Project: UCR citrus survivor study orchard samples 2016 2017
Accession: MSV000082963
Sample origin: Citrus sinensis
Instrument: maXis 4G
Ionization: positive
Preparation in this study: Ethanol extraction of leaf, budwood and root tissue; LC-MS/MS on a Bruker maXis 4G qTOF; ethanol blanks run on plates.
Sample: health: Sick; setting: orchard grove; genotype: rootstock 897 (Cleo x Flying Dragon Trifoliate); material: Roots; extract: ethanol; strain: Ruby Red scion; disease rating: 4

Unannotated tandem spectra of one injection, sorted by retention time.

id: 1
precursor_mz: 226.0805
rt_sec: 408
mass_to_charge: [111.9832, 115.0524, 117.0683, 128.0687, 128.1022, 130.0743, 131.0513, 133.0630, 138.9363, 139.9856, 141.0699, 143.0481, 147.0456, 159.0417, 170.0705, 171.0450, 173.0613, 173.0928, 175.0386, 175.0959, 177.0545, 182.9353, 184.9671, 187.0363, 189.0550, 193.0603, 201.0573, 202.9429, 203.0662, 211.0759, 212.0618, 213.0555, 214.0480, 214.8196, 215.0769, 224.0794]
i: [6.1, 7.5, 9.8, 6.8, 8.1, 7.1, 10.2, 6.8, 11.2, 6.8, 7.1, 5.8, 5.8, 13.2, 8.5, 9.2, 14.2, 7.1, 100.0, 14.9, 7.8, 7.8, 13.2, 44.8, 15.6, 9.5, 13.9, 6.1, 21.7, 7.8, 11.2, 28.8, 7.1, 6.1, 11.5, 33.9]

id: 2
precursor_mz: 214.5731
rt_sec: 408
mass_to_charge: [124.9894, 130.0353, 130.0758, 134.0064, 143.9954, 152.0261, 161.0381, 162.0098, 170.0413, 171.0392, 171.1469, 173.8518, 179.0471, 179.0878, 181.0173, 181.0611, 184.0400, 186.1094, 193.0570, 194.0619, 197.0337, 201.9486, 203.0651, 205.0636, 210.9590, 212.0207, 212.0704]
i: [10.9, 12.4, 9.7, 12.4, 14.7, 12.8, 16.7, 19.4, 41.1, 15.9, 18.2, 12.8, 26.0, 10.1, 11.2, 10.1, 13.2, 11.2, 49.2, 10.9, 14.3, 12.0, 69.4, 12.0, 16.7, 8.9, 100.0]

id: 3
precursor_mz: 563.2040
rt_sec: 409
mass_to_charge: [269.0812, 271.8834, 335.0849, 335.1257, 336.1307, 337.1005, 376.1615, 446.1238]
i: [2.3, 2.3, 5.1, 100.0, 20.8, 10.1, 2.7, 2.0]

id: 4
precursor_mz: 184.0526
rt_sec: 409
mass_to_charge: [119.9605, 139.9874, 141.9557, 143.0575, 143.9982, 151.9876, 152.0329, 155.0872, 159.9675, 160.0142, 161.0377, 161.0994, 161.9720, 163.0056, 170.0141, 170.0368, 171.0446, 171.0776, 171.9686, 172.8836, 173.0482, 176.9449, 177.1027, 177.9810, 178.9380, 179.0473, 181.0879, 182.0551, 182.0947]
i: [10.3, 11.9, 10.8, 10.3, 13.4, 12.4, 36.1, 15.5, 35.1, 16.5, 100.0, 12.4, 11.3, 12.9, 11.9, 26.3, 17.5, 9.3, 17.0, 5.7, 41.7, 17.0, 16.5, 9.8, 13.4, 45.9, 15.0, 10.8, 8.8]

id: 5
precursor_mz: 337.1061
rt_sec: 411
mass_to_charge: [147.0294, 159.0452, 174.8204, 179.0295, 187.0388, 214.0640, 217.0715, 228.0897, 229.0862, 230.0857, 233.0959, 245.0896, 263.0184, 285.0455, 289.1140, 299.9238, 305.0882, 305.2498, 310.8318, 314.0891, 314.9349, 316.0821, 318.9322, 323.0861, 324.1049, 325.0957, 327.0918, 331.0250, 334.9947, 335.1227, 335.2290, 335.2594, 337.1053]
i: [3.6, 4.5, 3.2, 3.0, 2.5, 3.9, 2.4, 3.1, 16.6, 2.5, 3.7, 2.6, 2.6, 2.8, 4.1, 2.4, 3.8, 3.3, 3.6, 4.3, 2.4, 3.1, 2.7, 2.5, 3.0, 2.7, 3.7, 2.5, 3.5, 8.2, 3.0, 2.4, 100.0]

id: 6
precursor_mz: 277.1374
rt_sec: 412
mass_to_charge: [81.0687, 99.0212, 116.0261, 119.0816, 131.0001, 133.1033, 138.0240, 138.1343, 147.0360, 149.0103, 153.0721, 156.0380, 157.0406, 158.9950, 168.0404, 173.0880, 179.0069, 183.9112, 194.0642, 197.0149, 204.0970, 209.0296, 219.0218, 221.0379, 221.1009, 230.0060, 231.0266, 233.1214, 248.9392, 259.0918, 262.0330, 264.0692, 266.0669, 274.0952, 275.0735, 277.1399]
i: [3.4, 2.8, 3.0, 3.0, 8.0, 5.8, 2.7, 2.7, 3.4, 13.3, 3.0, 14.2, 3.0, 3.1, 4.7, 3.1, 3.7, 3.5, 2.8, 2.9, 3.5, 3.1, 2.9, 7.1, 4.6, 3.2, 4.0, 2.9, 5.9, 4.1, 4.8, 6.3, 6.4, 3.8, 10.5, 100.0]

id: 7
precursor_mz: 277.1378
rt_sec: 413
mass_to_charge: [93.0704, 98.9731, 99.9838, 118.0194, 129.0733, 131.0042, 133.0830, 149.0174, 155.0916, 156.0367, 158.0355, 167.0217, 175.0961, 177.0472, 183.0769, 184.0467, 189.0051, 203.1755, 213.9250, 231.9686, 233.0365, 235.9524, 240.0992, 240.9014, 249.0673, 250.1543, 255.0592, 257.2184, 261.1388, 264.0742, 266.0702, 272.0312, 277.1389]
i: [6.2, 6.7, 6.9, 4.8, 8.3, 5.2, 4.8, 11.7, 5.8, 39.4, 6.0, 11.0, 5.6, 6.9, 7.3, 5.2, 5.8, 6.2, 6.9, 5.2, 7.5, 6.0, 5.4, 6.7, 5.4, 7.5, 10.2, 5.0, 5.6, 13.5, 6.0, 5.8, 100.0]

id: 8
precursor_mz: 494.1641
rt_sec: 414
mass_to_charge: [97.0275, 185.9087, 228.0795, 251.0664, 257.0632, 264.1883, 265.0822, 266.0888, 266.7784, 267.0304, 267.0965, 267.1618, 269.0752, 272.8683, 274.0640, 275.0593, 277.0349, 285.0826, 306.1147, 326.7111, 328.3961, 331.3690, 355.8968, 357.2419, 361.1551, 372.9017, 380.1021, 386.1075, 394.3087, 403.8438, 447.0692, 467.8718, 485.6726, 491.1794, 492.1910, 494.1620]
i: [5.8, 3.0, 3.0, 30.8, 3.4, 2.9, 81.1, 11.8, 3.6, 3.4, 13.5, 3.5, 7.4, 4.4, 3.2, 7.2, 3.0, 3.5, 4.5, 3.2, 4.9, 3.5, 4.2, 2.9, 3.5, 3.9, 11.0, 5.8, 5.4, 3.2, 3.6, 3.4, 3.0, 10.4, 5.4, 100.0]

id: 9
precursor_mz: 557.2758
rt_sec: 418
mass_to_charge: [161.0614, 171.0792, 171.1160, 175.1138, 178.0768, 186.8781, 203.0802, 207.0630, 229.0843, 244.0637, 267.0337, 272.0529, 274.0710, 278.1293, 297.1480, 307.1405, 307.1711, 310.1086, 319.1741, 331.1678, 333.1560, 351.1538, 353.1800, 359.1212, 359.1848, 375.1981, 377.1346, 393.2053, 395.1858, 401.1700, 424.0782, 455.2088, 502.1506, 555.1895, 555.2180, 557.2731]
i: [29.7, 17.4, 14.2, 13.3, 11.6, 10.9, 13.8, 11.8, 14.5, 12.6, 12.8, 45.4, 32.4, 11.4, 13.5, 11.1, 11.8, 16.7, 14.0, 10.6, 25.6, 17.2, 21.5, 14.0, 11.8, 10.4, 11.1, 30.2, 15.5, 10.1, 11.1, 26.8, 9.9, 11.1, 21.7, 100.0]

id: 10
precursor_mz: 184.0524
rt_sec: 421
mass_to_charge: [97.9692, 113.9619, 133.0336, 141.0737, 142.0457, 142.9795, 143.0221, 149.9280, 152.0233, 155.0837, 159.9690, 160.0708, 160.9563, 161.0356, 162.0106, 163.0556, 170.0421, 171.0456, 175.0318, 175.9783, 177.9791, 179.0409, 180.0432]
i: [9.2, 5.6, 9.4, 5.0, 7.5, 9.2, 6.4, 14.7, 11.9, 5.6, 26.7, 10.0, 7.2, 35.5, 20.3, 10.0, 100.0, 16.7, 9.4, 8.3, 3.3, 22.8, 10.8]

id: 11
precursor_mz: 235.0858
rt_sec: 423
mass_to_charge: [134.9783, 139.0441, 146.0209, 151.0241, 159.0715, 161.0393, 175.0312, 183.0791, 184.0384, 184.2294, 184.9458, 185.0334, 185.0566, 187.0490, 188.9594, 194.0625, 203.0664, 206.0754, 207.0560, 211.0509, 212.0670, 217.1049, 221.0732, 235.0860]
i: [12.9, 8.0, 8.4, 13.3, 8.9, 14.2, 67.1, 12.0, 95.1, 15.6, 10.7, 25.3, 8.4, 14.7, 16.9, 23.1, 70.7, 11.6, 11.6, 9.3, 24.4, 10.2, 26.7, 100.0]

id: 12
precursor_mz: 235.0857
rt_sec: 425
mass_to_charge: [117.9739, 131.9505, 138.0331, 145.0183, 155.0823, 156.0839, 157.0226, 161.0311, 170.0406, 175.0352, 176.0209, 182.0391, 183.0803, 184.0400, 187.0429, 194.0556, 201.0225, 203.0687, 203.2141, 209.9967, 212.0714, 212.2504, 212.9657, 213.9165, 218.0666, 224.0856, 225.0842, 226.0911, 231.0982, 235.0856]
i: [6.9, 7.3, 6.9, 9.3, 9.3, 12.1, 4.9, 11.3, 23.5, 61.5, 14.2, 11.3, 10.9, 50.6, 10.1, 5.3, 4.5, 44.5, 4.9, 10.9, 28.3, 6.9, 11.3, 14.6, 8.1, 11.3, 19.0, 10.1, 8.5, 100.0]

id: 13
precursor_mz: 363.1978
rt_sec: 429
mass_to_charge: [81.0311, 83.0762, 121.0277, 143.0130, 151.1462, 163.1432, 190.9802, 201.0643, 238.8767, 239.0400, 242.0662, 243.1749, 244.1545, 250.1481, 256.8812, 257.0646, 259.8151, 260.0368, 261.1754, 269.1138, 272.8985, 275.8397, 282.8653, 300.8903, 302.8859, 303.8591, 317.0492, 317.8503, 321.2033, 323.8741, 325.9048, 338.0721, 338.1261, 338.9099, 339.9305, 363.1947]
i: [8.7, 15.1, 12.6, 100.0, 10.2, 11.7, 15.1, 12.1, 11.7, 11.2, 13.6, 68.5, 11.2, 9.2, 13.1, 11.2, 14.1, 8.7, 26.2, 14.6, 14.6, 9.7, 12.1, 15.5, 8.7, 10.7, 10.7, 18.0, 13.6, 12.6, 9.7, 23.8, 12.6, 20.4, 12.1, 38.8]

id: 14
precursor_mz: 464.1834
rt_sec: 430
mass_to_charge: [79.0550, 95.0825, 121.0247, 132.0364, 163.0425, 170.0750, 185.0720, 187.0382, 191.9446, 201.0519, 222.0876, 239.0976, 240.0517, 251.0106, 264.1357, 265.0830, 266.0879, 267.1045, 273.9426, 285.0468, 289.0884, 295.0383, 305.0489, 306.0555, 314.0858, 320.8546, 323.0626, 364.6847, 382.1029, 399.3509, 418.0737, 421.1354, 422.1682, 428.4776, 445.0341, 464.1874]
i: [3.2, 2.9, 3.6, 4.1, 3.5, 4.7, 4.1, 3.1, 2.7, 3.0, 18.8, 3.1, 3.7, 4.4, 7.0, 100.0, 15.0, 4.7, 3.0, 3.5, 4.5, 3.0, 4.7, 4.0, 4.1, 2.9, 5.9, 2.7, 3.0, 4.0, 2.9, 2.6, 2.7, 2.7, 2.7, 94.6]

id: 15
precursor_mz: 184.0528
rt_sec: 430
mass_to_charge: [84.9595, 113.9629, 128.0618, 129.0715, 141.9597, 142.0440, 142.9859, 143.0239, 143.0955, 143.9872, 149.0102, 149.0561, 152.0308, 153.0674, 155.0672, 159.9694, 161.0137, 161.0372, 161.9701, 163.0303, 163.9434, 170.0424, 170.2149, 173.0280, 173.0962, 177.0229, 177.9624, 178.0581, 179.0016, 179.0461, 180.0146, 184.0517]
i: [7.9, 9.6, 17.9, 14.6, 9.2, 10.8, 8.8, 9.2, 17.5, 10.4, 8.8, 12.1, 8.8, 10.0, 8.8, 57.9, 24.6, 100.0, 16.2, 12.9, 11.7, 81.2, 17.9, 12.5, 10.4, 11.7, 8.3, 30.4, 12.1, 27.9, 9.2, 10.8]

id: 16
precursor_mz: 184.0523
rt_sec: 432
mass_to_charge: [84.9597, 97.9691, 128.9513, 133.9790, 136.0366, 141.9572, 148.0112, 152.0616, 153.0687, 155.0509, 157.0642, 159.9689, 161.0357, 170.0420, 170.1979, 179.0468, 182.0511]
i: [8.7, 15.9, 6.2, 8.7, 9.8, 9.1, 12.7, 8.7, 6.2, 6.5, 9.8, 9.8, 22.5, 100.0, 4.0, 51.8, 19.2]

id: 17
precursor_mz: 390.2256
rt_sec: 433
mass_to_charge: [132.1021, 150.1414, 159.0473, 159.1151, 173.0654, 175.1103, 176.0711, 187.0415, 189.0558, 189.0917, 196.0479, 202.0628, 215.1057, 243.1048, 244.1071, 265.0517, 265.1505, 266.0845, 269.9756, 282.0966, 288.0674, 303.0561, 326.0773, 337.0133, 345.1703, 346.1808, 347.2409, 359.0213, 359.9104, 364.1145, 369.1130, 379.9463, 380.1201, 382.1748, 388.1833, 388.2321]
i: [8.7, 7.0, 7.3, 8.2, 7.3, 8.5, 11.5, 7.6, 24.8, 6.8, 9.3, 9.3, 9.3, 70.4, 14.9, 8.2, 7.6, 12.1, 7.9, 7.9, 9.0, 14.9, 9.9, 10.1, 100.0, 8.7, 7.9, 8.5, 8.2, 7.0, 11.3, 7.6, 12.7, 7.6, 14.6, 11.8]

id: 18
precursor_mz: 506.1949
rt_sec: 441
mass_to_charge: [191.0713, 202.1089, 214.0598, 215.0595, 230.0797, 242.1162, 255.0807, 258.0768, 259.0815, 260.0695, 263.0685, 264.0989, 264.1450, 265.0832, 266.0921, 266.1532, 267.1479, 281.0770, 282.1122, 283.1005, 286.0703, 287.0752, 288.0751, 289.0869, 392.6743, 405.0918, 445.2391, 450.1133, 485.1951, 503.0885, 503.1922, 503.2749, 504.1289, 504.1940, 504.2864, 506.1955]
i: [4.6, 5.0, 4.3, 17.0, 4.9, 8.3, 7.0, 43.1, 41.8, 5.7, 5.0, 70.7, 4.9, 100.0, 7.7, 10.9, 5.9, 7.2, 6.2, 4.6, 37.6, 28.1, 6.3, 5.0, 4.4, 6.3, 6.4, 4.3, 5.3, 5.4, 96.6, 22.9, 5.4, 22.5, 13.2, 76.7]

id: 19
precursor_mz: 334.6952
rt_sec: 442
mass_to_charge: [95.0843, 98.9743, 116.9869, 119.0844, 121.0989, 123.1190, 131.0813, 147.1187, 149.0046, 159.0309, 162.0604, 177.0441, 189.1637, 195.0524, 201.0409, 201.1668, 212.1516, 213.0968, 233.0647, 237.0647, 243.1313, 247.0834, 272.1510, 281.1431, 285.1576, 295.2376, 302.1751, 314.1823, 314.6847, 316.1758, 323.1888, 323.6952, 324.1896, 325.6877, 332.1875, 332.6966]
i: [22.2, 12.8, 11.5, 11.3, 22.2, 14.1, 10.0, 36.6, 12.9, 39.0, 16.1, 44.9, 13.3, 80.4, 9.8, 13.9, 10.2, 11.1, 10.9, 17.7, 14.6, 11.3, 14.1, 10.7, 19.8, 12.2, 18.5, 71.0, 23.5, 10.0, 100.0, 23.3, 9.8, 11.1, 17.2, 13.3]

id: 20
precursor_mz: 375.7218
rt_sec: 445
mass_to_charge: [98.9750, 112.9871, 121.1021, 135.1147, 141.0193, 147.1154, 159.0316, 159.1150, 161.0056, 177.0441, 195.0507, 199.1466, 213.0474, 219.0536, 243.1309, 247.0844, 252.1317, 257.1469, 272.1521, 275.1576, 281.1584, 290.1643, 295.1565, 295.2488, 301.6753, 303.1700, 314.1835, 314.6851, 323.1885, 323.6898, 324.1922, 332.1907, 332.6965, 333.1311, 334.6949, 351.2706]
i: [7.0, 6.5, 7.5, 8.0, 10.7, 9.9, 16.0, 6.2, 6.5, 25.3, 29.3, 6.0, 5.9, 7.5, 9.1, 7.9, 8.5, 6.5, 33.5, 8.9, 25.6, 6.6, 7.6, 8.1, 7.4, 12.9, 60.5, 15.4, 100.0, 25.0, 9.0, 30.6, 20.6, 8.0, 9.6, 20.8]

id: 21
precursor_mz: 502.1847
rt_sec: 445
mass_to_charge: [121.0996, 133.1024, 147.1161, 154.9420, 159.9417, 164.9678, 182.9700, 189.0526, 189.0887, 201.9899, 215.0568, 218.9925, 229.0868, 242.2884, 253.0849, 254.0827, 258.0761, 259.0892, 281.0835, 285.1863, 286.0711, 287.0714, 288.0819, 317.1071, 317.1769, 335.1904, 363.2609, 381.2786, 425.1735, 455.1457, 457.1616, 458.1655, 471.1844, 499.2137, 500.2193, 502.1842]
i: [7.5, 6.1, 8.6, 8.0, 6.1, 6.2, 17.5, 10.8, 8.0, 6.1, 9.4, 10.0, 19.3, 6.6, 11.5, 8.4, 66.2, 13.3, 6.2, 6.7, 81.6, 11.5, 20.6, 6.4, 10.9, 16.5, 13.0, 13.0, 8.3, 6.4, 24.3, 6.9, 16.5, 53.7, 24.2, 100.0]

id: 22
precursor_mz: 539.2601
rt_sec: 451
mass_to_charge: [95.0481, 167.0841, 171.0803, 179.0802, 185.1373, 211.1154, 213.1312, 219.0608, 225.1277, 227.1060, 244.0606, 250.1549, 253.0841, 256.1273, 263.1103, 272.0522, 274.0625, 281.0784, 282.0762, 295.1269, 299.0986, 313.1432, 335.1792, 349.0547, 359.1266, 369.0988, 373.1724, 377.1364, 378.1441, 391.1989, 392.6801, 393.2050, 405.1208, 409.2074, 437.1968, 521.2040]
i: [36.9, 40.0, 45.4, 33.9, 38.5, 38.5, 44.6, 49.2, 33.1, 63.9, 73.9, 33.9, 45.4, 48.5, 35.4, 100.0, 42.3, 39.2, 33.9, 40.0, 38.5, 80.0, 46.2, 43.8, 53.8, 38.5, 81.6, 41.5, 46.9, 40.0, 35.4, 47.7, 33.1, 57.7, 52.3, 54.6]

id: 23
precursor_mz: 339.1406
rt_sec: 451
mass_to_charge: [95.0507, 99.0254, 133.1000, 141.0269, 145.0018, 185.0333, 209.1243, 216.0336, 219.1732, 223.0761, 225.1655, 227.1410, 234.9086, 248.0701, 251.9287, 253.0764, 257.0726, 269.9178, 273.1143, 277.0750, 281.0744, 286.0336, 293.2079, 295.1678, 298.0629, 310.9122, 325.0165, 326.0384, 327.1148, 331.2322, 331.9703, 333.0759, 334.0887, 337.0513, 337.1078, 337.1802]
i: [10.0, 8.1, 12.5, 10.3, 11.1, 11.8, 10.3, 7.8, 18.4, 8.5, 16.6, 8.1, 7.4, 9.2, 7.4, 10.0, 18.4, 10.0, 11.8, 10.0, 8.1, 10.7, 10.0, 8.1, 10.3, 9.6, 7.8, 9.6, 10.0, 8.1, 9.6, 8.5, 7.8, 12.5, 100.0, 14.4]

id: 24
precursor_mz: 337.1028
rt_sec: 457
mass_to_charge: [105.0297, 124.1229, 143.0862, 153.0716, 157.0604, 177.8892, 188.9903, 189.1268, 213.0556, 223.1106, 225.1164, 233.1341, 237.0114, 247.9552, 259.1034, 263.1337, 272.8832, 272.9146, 273.2917, 276.8921, 282.0864, 292.9027, 299.8520, 303.0215, 306.0876, 306.1820, 308.9130, 311.2569, 312.9073, 314.1794, 315.1936, 316.9713, 332.8775, 335.1694, 335.2626, 337.1051]
i: [6.0, 5.4, 10.3, 6.9, 7.9, 7.9, 9.7, 6.9, 5.4, 11.8, 7.6, 6.0, 6.9, 7.6, 11.8, 7.6, 5.7, 5.7, 6.9, 6.6, 11.2, 8.8, 6.3, 6.3, 9.7, 7.6, 9.1, 10.9, 6.3, 9.4, 19.3, 6.6, 6.3, 6.0, 7.3, 100.0]

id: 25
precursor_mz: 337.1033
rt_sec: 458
mass_to_charge: [124.9925, 128.9499, 143.9661, 150.9850, 185.0460, 187.0409, 196.1100, 200.1030, 218.1135, 227.0858, 233.0669, 243.8677, 246.9299, 248.8759, 267.0999, 269.9266, 273.0796, 274.9352, 284.2425, 289.1112, 290.8895, 296.1648, 309.9832, 313.9605, 315.1182, 315.1896, 315.6844, 319.0275, 320.1461, 320.8773, 321.1313, 324.1166, 334.0210, 335.1266, 335.2496, 337.1025]
i: [4.6, 5.8, 4.2, 5.0, 5.2, 4.2, 4.4, 6.0, 4.8, 4.2, 5.2, 4.8, 4.2, 5.6, 5.0, 6.0, 5.4, 4.4, 4.8, 5.0, 6.6, 6.4, 5.0, 5.6, 6.2, 6.8, 7.0, 6.0, 4.6, 4.4, 4.8, 5.0, 5.4, 6.4, 11.0, 100.0]

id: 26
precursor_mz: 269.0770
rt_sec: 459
mass_to_charge: [81.0676, 110.0719, 123.0345, 127.1081, 137.1100, 137.1301, 147.1131, 163.1543, 165.1012, 166.1039, 167.1105, 172.9460, 174.9569, 179.1068, 181.0816, 182.0936, 210.8997, 214.7885, 215.0420, 219.0024, 229.0830, 235.1399, 240.1307, 248.9467, 250.1073, 257.1187, 259.1131, 265.9626, 266.0771, 267.1700, 267.1938]
i: [10.6, 10.6, 10.6, 5.7, 10.6, 7.9, 4.5, 13.2, 100.0, 28.3, 9.1, 8.3, 10.2, 11.3, 10.2, 6.4, 7.2, 5.7, 7.6, 6.4, 6.4, 7.9, 8.7, 5.3, 8.3, 6.8, 11.7, 7.2, 13.6, 18.5, 9.4]

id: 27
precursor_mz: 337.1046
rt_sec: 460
mass_to_charge: [135.0810, 147.0376, 174.0040, 201.1633, 207.1223, 211.0516, 213.1301, 229.0361, 245.1197, 262.0824, 262.9333, 271.0623, 276.9038, 278.0806, 280.1922, 280.9690, 281.0760, 281.1548, 290.9084, 291.8997, 292.9155, 294.1532, 300.0769, 306.1764, 306.6885, 308.8995, 310.0227, 311.0922, 312.8995, 312.9297, 315.1973, 317.0553, 317.9178, 330.9222, 335.2265, 337.1055]
i: [6.2, 5.3, 6.2, 5.5, 5.3, 4.8, 5.0, 4.8, 4.1, 5.7, 8.9, 5.0, 7.2, 6.0, 5.0, 6.5, 4.5, 5.5, 8.4, 4.3, 5.0, 6.0, 6.5, 8.4, 7.4, 5.5, 4.3, 5.7, 7.2, 9.1, 11.7, 7.7, 5.3, 5.0, 6.2, 100.0]

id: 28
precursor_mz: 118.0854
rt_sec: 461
mass_to_charge: [100.1112, 118.0852]
i: [7.9, 100.0]

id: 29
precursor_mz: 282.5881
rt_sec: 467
mass_to_charge: [131.0487, 165.0688, 168.0408, 177.0490, 181.0624, 182.0713, 183.0797, 186.0590, 189.0539, 192.0683, 203.0706, 210.0656, 211.0700, 215.0471, 225.0903, 243.1007, 246.0608, 251.0699, 261.0568, 262.0752, 262.2472, 262.2882, 262.3234, 262.7091, 263.0750, 267.0369, 269.9199, 271.0403, 271.0810, 271.2392, 271.2693, 272.0799, 275.0168, 280.0859, 281.0677]
i: [2.9, 6.2, 5.0, 4.4, 3.1, 4.7, 6.4, 2.0, 5.3, 4.2, 2.5, 6.6, 4.6, 2.2, 3.7, 2.9, 2.4, 2.4, 2.4, 30.6, 3.0, 3.8, 2.7, 2.3, 3.7, 2.3, 2.8, 4.6, 100.0, 2.2, 4.6, 7.1, 3.8, 36.6, 4.0]

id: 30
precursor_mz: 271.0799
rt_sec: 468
mass_to_charge: [115.0557, 159.0364, 166.0725, 167.0802, 168.0447, 177.0472, 182.0347, 182.0735, 199.0762, 209.0575, 210.0688, 210.9849, 229.0837, 233.0495, 239.0700, 243.1004, 244.9835, 247.0447, 250.3155, 253.2232, 255.0983, 257.0509, 258.0566, 258.0743, 259.0599, 260.0643, 261.2422, 262.0755, 263.0286, 269.0822, 271.0809]
i: [4.3, 3.4, 3.5, 2.8, 4.2, 7.0, 2.8, 4.3, 9.3, 5.9, 7.6, 3.6, 3.9, 3.1, 4.2, 2.8, 3.4, 4.0, 3.2, 3.5, 4.0, 3.9, 3.9, 3.8, 4.0, 3.8, 3.9, 38.7, 3.0, 3.6, 100.0]
